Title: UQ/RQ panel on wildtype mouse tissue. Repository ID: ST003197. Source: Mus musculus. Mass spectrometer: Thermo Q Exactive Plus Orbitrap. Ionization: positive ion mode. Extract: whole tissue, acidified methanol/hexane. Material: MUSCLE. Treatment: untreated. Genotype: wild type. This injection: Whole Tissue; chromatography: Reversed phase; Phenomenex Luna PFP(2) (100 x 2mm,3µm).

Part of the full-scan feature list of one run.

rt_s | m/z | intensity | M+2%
347 | 758.452 | 3.1e4 | -
347 | 766.526 | 2.9e4 | -
347 | 796.645 | 2.9e4 | -
347 | 880.635 | 2.6e4 | -
347 | 692.485 | 2.2e4 | -
347 | 762.562 | 2.0e4 | -
348 | 614.489 | 1.9e4 | -
349 | 675.492 | 3.7e4 | -
349 | 655.476 | 3.0e4 | -
349 | 971.739 | 3.0e4 | -
349 | 798.666 | 2.5e4 | -
349 | 977.719 | 2.2e4 | -
349 | 794.617 | 1.9e4 | -
349 | 958.711 | 1.9e4 | -
349 | 744.577 | 1.8e4 | -
349 | 741.569 | 1.7e4 | -
349 | 687.528 | 1.7e4 | -
349 | 697.412 | 1.7e4 | -
349 | 706.497 | 1.5e4 | -
349 | 836.569 | 2.7e4 | -
349 | 844.732 | 2.7e4 | -
349 | 809.561 | 2.4e4 | -
349 | 674.504 | 2.4e4 | -
349 | 715.446 | 2.1e4 | -
349 | 660.508 | 2.0e4 | -
350 | 766.521 | 2.7e4 | -
350 | 825.582 | 2.4e4 | -
350 | 748.540 | 2.2e4 | -
350 | 667.404 | 2.1e4 | -
351 | 811.583 | 4.0e4 | -
351 | 827.593 | 3.6e4 | -
351 | 959.711 | 3.3e4 | -
351 | 831.624 | 2.4e4 | -
351 | 956.732 | 2.4e4 | -
351 | 810.544 | 2.4e4 | -
351 | 603.444 | 2.3e4 | -
351 | 629.620 | 2.3e4 | -
351 | 984.695 | 1.7e4 | -
351 | 824.680 | 1.6e4 | -
351 | 834.599 | 1.6e4 | -
352 | 655.490 | 4.0e4 | -
352 | 771.608 | 3.6e4 | -
352 | 878.743 | 2.6e4 | -
352 | 792.569 | 2.1e4 | -
352 | 790.565 | 2.0e4 | -
352 | 643.455 | 1.8e4 | -
352 | 633.441 | 1.9e4 | -
353 | 818.452 | 2.9e4 | -
354 | 602.598 | 1.6e4 | -
354 | 642.500 | 1.5e4 | -
355 | 622.417 | 2.3e4 | -
355 | 746.563 | 1.6e4 | -
355 | 851.731 | 3.2e4 | -
355 | 878.753 | 2.8e4 | -
355 | 600.489 | 2.2e4 | -
355 | 643.452 | 1.6e4 | -
356 | 853.725 | 4.4e4 | -
356 | 818.729 | 4.4e4 | 30
356 | 959.700 | 4.4e4 | -
356 | 798.673 | 4.2e4 | -
356 | 679.477 | 4.1e4 | -
356 | 631.473 | 4.1e4 | -
356 | 747.526 | 4.0e4 | -
356 | 757.578 | 3.9e4 | -
356 | 770.622 | 3.8e4 | -
356 | 952.702 | 3.7e4 | -
356 | 843.694 | 3.6e4 | -
356 | 727.460 | 3.4e4 | -
356 | 769.608 | 3.3e4 | -
356 | 963.730 | 3.3e4 | -
356 | 821.613 | 3.1e4 | -
356 | 880.616 | 3.1e4 | -
356 | 930.681 | 3.0e4 | -
356 | 761.582 | 3.0e4 | -
356 | 707.475 | 3.0e4 | -
356 | 793.564 | 2.9e4 | -
356 | 691.495 | 2.9e4 | -
356 | 957.708 | 2.7e4 | -
356 | 796.645 | 2.6e4 | -
356 | 661.445 | 2.6e4 | -
356 | 660.671 | 2.6e4 | -
356 | 781.605 | 2.3e4 | -
356 | 629.607 | 2.2e4 | -
356 | 848.632 | 2.2e4 | -
356 | 646.627 | 2.1e4 | -
356 | 964.721 | 2.1e4 | -
356 | 653.481 | 2.0e4 | -
356 | 962.725 | 1.9e4 | -
356 | 792.705 | 1.9e4 | -
356 | 977.702 | 1.9e4 | -
356 | 852.718 | 1.8e4 | -
356 | 973.735 | 1.7e4 | -
356 | 750.527 | 1.6e4 | -
356 | 703.517 | 1.6e4 | -
357 | 688.527 | 2.9e4 | -
357 | 900.777 | 2.8e4 | -
357 | 650.435 | 2.6e4 | -
357 | 743.558 | 1.8e4 | -
357 | 827.708 | 1.8e4 | -
357 | 642.508 | 1.7e4 | -
357 | 854.592 | 1.7e4 | -
357 | 655.383 | 4.2e4 | -
357 | 639.407 | 4.2e4 | -
357 | 671.469 | 3.9e4 | -
357 | 693.469 | 3.7e4 | 36
357 | 675.500 | 2.9e4 | -
357 | 635.439 | 2.5e4 | -
357 | 733.546 | 2.1e4 | -
357 | 614.809 | 1.9e4 | -
357 | 831.638 | 1.7e4 | -
357 | 979.699 | 1.6e4 | -
357 | 862.612 | 1.6e4 | -
357 | 678.678 | 1.5e4 | -
358 | 797.647 | 4.3e4 | -
358 | 758.469 | 3.3e4 | -
358 | 854.725 | 2.9e4 | -
358 | 888.740 | 2.7e4 | -
358 | 731.423 | 2.6e4 | -
358 | 873.756 | 2.4e4 | -
358 | 648.470 | 2.3e4 | -
358 | 792.562 | 2.3e4 | -
358 | 968.693 | 2.1e4 | -
358 | 986.708 | 1.7e4 | -
359 | 787.597 | 4.3e4 | -
359 | 771.624 | 4.2e4 | -
359 | 856.647 | 3.9e4 | -
359 | 799.564 | 3.8e4 | -
359 | 782.154 | 3.5e4 | -
359 | 788.613 | 3.3e4 | -
359 | 833.597 | 2.9e4 | -
359 | 755.570 | 2.9e4 | -
359 | 972.736 | 2.4e4 | -
359 | 818.473 | 2.2e4 | -
359 | 704.517 | 2.1e4 | -
359 | 684.434 | 1.9e4 | -
359 | 851.588 | 1.8e4 | -
359 | 743.437 | 1.8e4 | -
359 | 602.610 | 1.7e4 | -
359 | 746.547 | 1.7e4 | -
359 | 797.538 | 1.7e4 | -
359 | 618.426 | 1.6e4 | -
359 | 974.732 | 1.6e4 | -
359 | 985.719 | 1.7e4 | -
359 | 782.597 | 1.5e4 | -
360 | 797.671 | 3.7e4 | -
360 | 793.576 | 2.9e4 | -
360 | 852.732 | 2.1e4 | -
360 | 600.473 | 2.0e4 | -
360 | 764.213 | 2.0e4 | -
360 | 815.646 | 3.9e4 | -
360 | 802.605 | 3.8e4 | -
360 | 829.616 | 3.1e4 | -
360 | 825.594 | 3.1e4 | -
360 | 845.623 | 3.0e4 | -
360 | 800.574 | 2.9e4 | -
360 | 623.382 | 2.9e4 | -
360 | 880.631 | 2.8e4 | -
360 | 627.383 | 2.6e4 | -
360 | 965.717 | 2.6e4 | -
360 | 609.357 | 2.4e4 | -
360 | 635.423 | 2.4e4 | -
360 | 755.582 | 2.4e4 | -
360 | 758.598 | 2.4e4 | -
360 | 603.448 | 2.2e4 | -
360 | 783.152 | 2.1e4 | -
360 | 735.523 | 2.0e4 | -
360 | 640.428 | 1.8e4 | -
360 | 706.490 | 1.8e4 | -
360 | 726.587 | 1.8e4 | -
360 | 794.615 | 1.7e4 | -
360 | 652.451 | 1.6e4 | -
360 | 765.520 | 1.6e4 | -
361 | 954.749 | 3.1e4 | -
362 | 726.461 | 2.6e4 | -
362 | 861.634 | 2.2e4 | -
362 | 743.570 | 1.7e4 | -
362 | 756.573 | 1.6e4 | -
362 | 862.763 | 2.0e4 | -
363 | 957.709 | 2.4e4 | -
363 | 948.818 | 4.3e4 | -
364 | 703.525 | 1.8e4 | -
364 | 710.511 | 1.6e4 | -
365 | 666.599 | 2.6e4 | -
365 | 675.506 | 2.8e4 | -
365 | 946.713 | 2.7e4 | -
365 | 660.503 | 2.0e4 | -
366 | 829.618 | 2.7e4 | -
366 | 877.626 | 1.9e4 | -
366 | 904.672 | 1.8e4 | -
366 | 838.601 | 1.7e4 | -
366 | 826.592 | 1.5e4 | -
367 | 689.506 | 1.9e4 | -
368 | 930.686 | 3.3e4 | -
368 | 727.463 | 3.1e4 | -
368 | 843.696 | 2.8e4 | -
368 | 961.723 | 2.7e4 | -
368 | 783.616 | 2.7e4 | -
368 | 774.575 | 2.4e4 | -
368 | 793.565 | 2.4e4 | -
368 | 623.373 | 2.3e4 | -
